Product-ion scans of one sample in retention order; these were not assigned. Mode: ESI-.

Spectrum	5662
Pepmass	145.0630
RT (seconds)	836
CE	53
idx,m/z,rel. int.
1,145.0632,100
2,107.8354,90
3,101.9319,81
4,86.3633,83
5,58.0298,85

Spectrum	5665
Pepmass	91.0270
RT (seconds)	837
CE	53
idx,m/z,rel. int.
1,78.0494,94
2,54.2552,80
3,52.6096,82
4,50.2942,100

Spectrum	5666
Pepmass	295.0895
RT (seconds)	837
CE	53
idx,m/z,rel. int.
1,140.0842,15
2,91.9900,32
3,73.0410,29
4,61.9884,100

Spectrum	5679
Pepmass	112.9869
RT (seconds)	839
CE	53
idx,m/z,rel. int.
1,112.9873,3
2,68.9958,100

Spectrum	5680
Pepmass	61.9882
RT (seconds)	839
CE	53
idx,m/z,rel. int.
1,61.9884,100

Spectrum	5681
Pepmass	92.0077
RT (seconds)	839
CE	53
idx,m/z,rel. int.
1,81.6578,76
2,80.4830,100
3,75.2140,71
4,72.6497,72
5,72.4553,96

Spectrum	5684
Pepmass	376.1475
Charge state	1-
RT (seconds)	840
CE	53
idx,m/z,rel. int.
1,276.8310,60
2,200.1602,62
3,181.0849,59
4,157.8901,60
5,157.8521,60
6,113.0370,70
7,91.9913,67
8,88.0411,100
9,80.9886,52
10,73.0412,89

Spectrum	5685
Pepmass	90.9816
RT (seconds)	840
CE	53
idx,m/z,rel. int.
1,75.1119,100
2,60.1726,99

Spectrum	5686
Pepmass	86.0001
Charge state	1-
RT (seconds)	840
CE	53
idx,m/z,rel. int.
1,83.1613,100
2,71.6779,88

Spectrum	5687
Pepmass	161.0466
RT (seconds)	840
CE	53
idx,m/z,rel. int.
1,91.9926,100
2,73.0298,77
3,63.9689,63
4,61.9884,75

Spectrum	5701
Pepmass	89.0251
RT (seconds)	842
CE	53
idx,m/z,rel. int.
1,89.0250,100
2,84.2337,2
3,71.0143,2
4,70.4698,2
5,53.5087,2

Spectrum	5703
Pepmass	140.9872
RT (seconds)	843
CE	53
idx,m/z,rel. int.
1,134.8467,100
2,86.3832,85
3,83.9996,75
4,64.0311,90
5,56.8011,78

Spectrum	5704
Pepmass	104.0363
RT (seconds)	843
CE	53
idx,m/z,rel. int.
1,104.0365,46
2,85.3627,17
3,74.0250,100
4,72.0092,69
5,65.7194,18
6,62.3828,17

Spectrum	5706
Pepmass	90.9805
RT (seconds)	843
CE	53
idx,m/z,rel. int.
1,88.3202,96
2,73.4748,100
3,60.4708,100
4,51.7247,87

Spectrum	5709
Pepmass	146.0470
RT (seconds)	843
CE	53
idx,m/z,rel. int.
1,91.9910,100
2,87.0232,42
3,61.9886,43
4,53.0148,32

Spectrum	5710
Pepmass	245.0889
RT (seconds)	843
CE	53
idx,m/z,rel. int.
1,210.0480,54
2,190.0698,55
3,157.8560,51
4,91.9897,100
5,58.0075,46

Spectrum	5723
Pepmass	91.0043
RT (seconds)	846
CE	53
idx,m/z,rel. int.
1,84.9760,88
2,83.0732,74
3,78.0463,87
4,76.0283,81
5,71.0432,89
6,68.0720,100
7,63.0770,82
8,62.0087,86
9,60.9714,85
10,60.0180,84
11,59.9282,76
12,56.9920,87
13,56.9207,73
14,56.0685,91
15,54.8909,82

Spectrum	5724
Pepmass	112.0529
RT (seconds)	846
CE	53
idx,m/z,rel. int.
1,112.0530,100
2,97.0127,2
3,91.9919,3
4,61.8848,1

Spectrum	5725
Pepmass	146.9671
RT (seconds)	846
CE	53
idx,m/z,rel. int.
1,91.9917,2
2,61.9883,100

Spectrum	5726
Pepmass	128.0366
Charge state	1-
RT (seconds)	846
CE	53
idx,m/z,rel. int.
1,128.0366,100
2,82.2294,9
3,72.8263,11
4,60.0389,11

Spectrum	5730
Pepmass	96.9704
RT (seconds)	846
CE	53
idx,m/z,rel. int.
1,96.9707,5
2,79.9578,12
3,78.9594,100

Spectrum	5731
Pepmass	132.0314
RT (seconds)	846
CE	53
idx,m/z,rel. int.
1,108.6693,60
2,103.2869,61
3,95.6987,61
4,88.0410,100
5,71.3268,46
6,64.0198,53
7,56.1216,55
8,52.1037,51
9,52.1011,56

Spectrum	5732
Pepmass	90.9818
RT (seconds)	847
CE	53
idx,m/z,rel. int.
1,63.5901,100
2,60.3116,100

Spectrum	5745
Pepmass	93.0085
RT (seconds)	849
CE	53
idx,m/z,rel. int.
1,75.2590,87
2,74.1214,85
3,68.1405,94
4,65.0144,100
5,50.3965,90

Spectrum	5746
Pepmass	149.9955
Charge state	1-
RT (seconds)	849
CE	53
idx,m/z,rel. int.
1,89.7727,73
2,84.6758,90
3,82.3233,100
4,70.9709,76
5,57.7541,80
6,53.1625,87

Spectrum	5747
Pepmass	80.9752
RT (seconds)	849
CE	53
idx,m/z,rel. int.
1,79.7913,100

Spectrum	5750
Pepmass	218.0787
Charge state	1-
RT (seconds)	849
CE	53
idx,m/z,rel. int.
1,218.0788,47
2,95.9609,39
3,78.0217,41
4,73.0411,100
5,72.0999,30
6,54.9090,28

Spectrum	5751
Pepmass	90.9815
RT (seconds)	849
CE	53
idx,m/z,rel. int.
1,86.7635,100
2,79.4123,83
3,74.8993,77
4,73.7060,75
5,71.7209,91
6,64.6761,66

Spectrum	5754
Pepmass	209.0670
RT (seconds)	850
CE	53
idx,m/z,rel. int.
1,184.0004,56
2,100.0906,57
3,91.9901,100
4,83.0268,52

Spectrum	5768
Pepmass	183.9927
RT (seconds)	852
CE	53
idx,m/z,rel. int.
1,165.8097,9
2,146.1665,9
3,113.9905,24
4,112.9874,11
5,83.8900,8
6,75.0976,9
7,69.9992,49
8,68.9958,100
9,53.9044,7

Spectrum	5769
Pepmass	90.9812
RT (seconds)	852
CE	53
idx,m/z,rel. int.
1,78.1574,98
2,76.6380,92
3,76.4536,84
4,71.6098,94
5,66.5314,83
6,59.2034,82
7,55.7667,100
8,53.5641,84
9,52.3550,78
10,51.4758,83

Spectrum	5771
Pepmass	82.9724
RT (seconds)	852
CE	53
idx,m/z,rel. int.
1,79.5142,90
2,76.4835,100
3,71.2115,94

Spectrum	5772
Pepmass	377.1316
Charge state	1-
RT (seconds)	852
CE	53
idx,m/z,rel. int.
1,324.1201,84
2,238.7201,100
3,223.1403,83
4,190.3628,95
5,166.0041,88
6,123.5146,71
7,83.6406,71
8,66.8506,74
9,56.7754,69

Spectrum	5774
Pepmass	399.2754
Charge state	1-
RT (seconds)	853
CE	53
idx,m/z,rel. int.
1,165.0205,72
2,78.9593,100
3,75.5760,69
4,65.5342,55
5,64.8784,60
6,60.0462,61

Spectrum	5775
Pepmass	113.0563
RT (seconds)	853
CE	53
idx,m/z,rel. int.
1,113.0562,2
2,68.9959,100

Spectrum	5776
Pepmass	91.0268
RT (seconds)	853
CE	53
idx,m/z,rel. int.
1,72.9933,90
2,68.1935,100
3,63.6408,91
4,50.2325,77
5,50.1711,85

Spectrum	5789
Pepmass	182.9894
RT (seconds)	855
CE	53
idx,m/z,rel. int.
1,112.9871,26
2,68.9958,100

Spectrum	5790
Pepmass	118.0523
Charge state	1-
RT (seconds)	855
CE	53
idx,m/z,rel. int.
1,118.0524,32
2,93.0651,10
3,74.0249,100
4,72.0093,52
5,71.0762,9

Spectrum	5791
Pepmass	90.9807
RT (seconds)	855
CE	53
idx,m/z,rel. int.
1,86.7097,100
2,74.0817,93
3,71.1399,69
4,65.2768,71
5,62.2266,69
6,61.6196,71
7,60.4545,73
8,56.5198,82
9,54.6604,81
10,52.7867,63

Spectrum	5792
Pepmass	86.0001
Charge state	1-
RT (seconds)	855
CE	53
idx,m/z,rel. int.
1,86.0002,100
2,80.5857,18
3,72.4468,19
4,59.2938,17
5,54.6816,17

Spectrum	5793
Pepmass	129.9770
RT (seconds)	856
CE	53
idx,m/z,rel. int.
1,72.9699,7
2,67.0870,7
3,64.8887,8
4,61.9883,100

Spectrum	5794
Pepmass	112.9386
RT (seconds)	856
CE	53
idx,m/z,rel. int.
1,112.9392,4
2,79.9581,3
3,68.9959,100

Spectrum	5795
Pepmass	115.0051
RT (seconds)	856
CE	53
idx,m/z,rel. int.
1,91.9903,100
2,55.7299,66
3,53.3533,65
4,50.5726,62
5,50.4660,69

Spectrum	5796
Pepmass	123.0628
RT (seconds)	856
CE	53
idx,m/z,rel. int.
1,91.9911,73
2,86.9704,40
3,80.1592,41
4,77.0290,100
5,66.7931,43

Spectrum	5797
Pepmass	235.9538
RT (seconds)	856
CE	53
idx,m/z,rel. int.
1,221.8835,9
2,192.7880,11
3,87.9865,8
4,85.9690,7
5,61.9883,100

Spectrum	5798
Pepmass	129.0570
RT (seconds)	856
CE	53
idx,m/z,rel. int.
1,118.7111,27
2,86.0339,23
3,85.9073,24
4,85.4817,21
5,84.9438,100
6,62.3680,20
7,56.3991,21
8,54.5842,19

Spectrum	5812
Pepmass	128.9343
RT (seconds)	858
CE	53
idx,m/z,rel. int.
1,91.9937,21
2,91.9887,28
3,90.9904,14
4,84.9439,100

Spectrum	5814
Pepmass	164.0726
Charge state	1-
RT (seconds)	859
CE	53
idx,m/z,rel. int.
1,159.2386,91
2,147.0477,88
3,125.1176,90
4,114.8158,100
5,85.7562,73
6,75.8861,71
7,59.8070,85
8,57.1066,65
9,53.3119,74
10,51.1887,75

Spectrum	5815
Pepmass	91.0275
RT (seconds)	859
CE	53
idx,m/z,rel. int.
1,81.2672,93
2,77.4474,83
3,71.6706,100
4,60.7508,96

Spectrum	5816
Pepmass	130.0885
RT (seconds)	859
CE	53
idx,m/z,rel. int.
1,130.0888,21
2,91.9933,10
3,88.0411,24
4,66.8851,11
5,61.9883,100

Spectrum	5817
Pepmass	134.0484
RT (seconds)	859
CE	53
idx,m/z,rel. int.
1,134.0487,100
2,120.5789,28
3,116.2679,33
4,116.0081,38
5,107.0375,63
6,79.7918,30
7,78.3469,27
8,66.2904,26
9,61.1061,24

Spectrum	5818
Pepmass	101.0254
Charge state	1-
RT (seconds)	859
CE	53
idx,m/z,rel. int.
1,82.4492,100
2,74.6156,94
3,59.6141,91

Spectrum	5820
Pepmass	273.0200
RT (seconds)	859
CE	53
idx,m/z,rel. int.
1,91.9945,83
2,91.9894,99
3,82.9047,43
4,68.9959,100

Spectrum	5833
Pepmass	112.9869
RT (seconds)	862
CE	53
idx,m/z,rel. int.
1,112.9871,3
2,79.9578,3
3,68.9959,100

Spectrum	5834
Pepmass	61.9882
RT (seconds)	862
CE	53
idx,m/z,rel. int.
1,61.9883,100

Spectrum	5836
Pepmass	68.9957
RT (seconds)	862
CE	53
idx,m/z,rel. int.
1,65.3850,81
2,63.5713,100

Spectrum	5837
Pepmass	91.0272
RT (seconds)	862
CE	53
idx,m/z,rel. int.
1,81.3959,99
2,77.5373,99
3,73.7716,90
4,69.8122,98
5,69.5680,92
6,65.2068,95
7,63.0083,88
8,62.9861,100
9,50.1165,83

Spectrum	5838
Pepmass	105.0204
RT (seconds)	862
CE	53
idx,m/z,rel. int.
1,91.9933,17
2,61.0854,12
3,59.0138,100
4,57.0113,11

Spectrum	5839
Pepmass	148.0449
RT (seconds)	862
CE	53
idx,m/z,rel. int.
1,122.0335,86
2,94.9406,87
3,91.9913,100
4,75.9050,77
5,68.0517,98

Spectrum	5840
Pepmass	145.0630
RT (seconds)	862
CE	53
idx,m/z,rel. int.
1,134.7968,75
2,101.0729,100
3,65.3873,83
4,56.5631,57

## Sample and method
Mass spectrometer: Thermo Q Exactive Orbitrap
Preparation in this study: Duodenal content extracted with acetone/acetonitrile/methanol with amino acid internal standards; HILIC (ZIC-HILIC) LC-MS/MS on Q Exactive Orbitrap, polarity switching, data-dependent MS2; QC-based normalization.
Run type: pooled QC
Run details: treatment group: Quality Control; material: Duodenum; chromatography: HILIC; Merck SeQuant ZIC-HILIC (150 x 2.1 mm, 5 µm); sample source: Quality Control
Study: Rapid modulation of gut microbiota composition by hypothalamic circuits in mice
